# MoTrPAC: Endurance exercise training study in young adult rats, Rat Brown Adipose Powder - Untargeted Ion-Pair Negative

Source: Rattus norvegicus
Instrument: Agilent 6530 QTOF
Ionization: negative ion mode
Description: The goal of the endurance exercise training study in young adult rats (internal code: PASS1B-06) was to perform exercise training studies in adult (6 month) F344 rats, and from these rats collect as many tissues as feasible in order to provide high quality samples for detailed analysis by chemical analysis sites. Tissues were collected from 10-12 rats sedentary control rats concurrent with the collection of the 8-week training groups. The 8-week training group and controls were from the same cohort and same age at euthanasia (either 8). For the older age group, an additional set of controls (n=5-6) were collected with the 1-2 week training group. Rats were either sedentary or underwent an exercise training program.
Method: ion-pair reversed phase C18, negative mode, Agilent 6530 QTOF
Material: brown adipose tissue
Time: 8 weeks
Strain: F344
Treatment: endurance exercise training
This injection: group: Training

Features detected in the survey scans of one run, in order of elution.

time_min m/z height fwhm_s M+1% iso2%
0.16 562.984 2.2e3 16 - -
0.18 552.886 2.8e3 51 - -
0.18 622.971 2.4e3 24 - -
0.20 362.292 2.1e3 7 - -
0.30 119.036 3.6e3 7 - -
0.30 316.153 2.2e3 4 - -
0.35 545.010 2.2e3 21 - -
0.36 600.958 2.3e3 8 - -
0.45 600.951 2.3e3 30 - -
0.53 368.917 3.0e3 25 - -
0.55 634.885 2.2e3 32 - -
0.56 450.921 3.2e3 28 - -
0.56 550.889 3.0e3 33 - -
0.61 622.968 2.2e3 9 - -
0.61 698.933 2.2e3 14 - -
0.63 532.922 3.0e3 39 - -
0.63 656.943 2.4e3 14 - -
0.63 484.972 2.1e3 33 - -
0.65 492.946 3.5e3 40 - -
0.66 238.971 2.1e3 7 - -
0.68 536.919 2.1e3 7 - -
0.70 536.914 2.6e3 17 - -
0.70 428.933 2.3e3 45 - -
0.70 562.978 2.2e3 7 - -
0.76 212.918 2.1e3 20 - -
0.80 482.981 3.9e3 33 - -
0.80 616.930 3.2e3 14 - -
0.86 634.886 2.7e3 8 - -
0.86 656.952 2.2e3 16 - -
0.88 1051.945 7.3e3 3 - -
0.88 965.999 7.0e3 3 - -
0.88 1062.018 6.9e3 3 - -
0.88 119.036 5.3e3 3 - -
0.88 1155.975 5.0e3 3 - -
0.88 1079.940 2.6e3 6 - -
0.91 574.950 3.3e3 4 - -
0.95 216.854 2.4e3 8 - -
0.96 368.920 3.1e3 9 - -
1.00 496.951 2.9e3 5 - -
1.01 530.029 1.2e4 4 - -
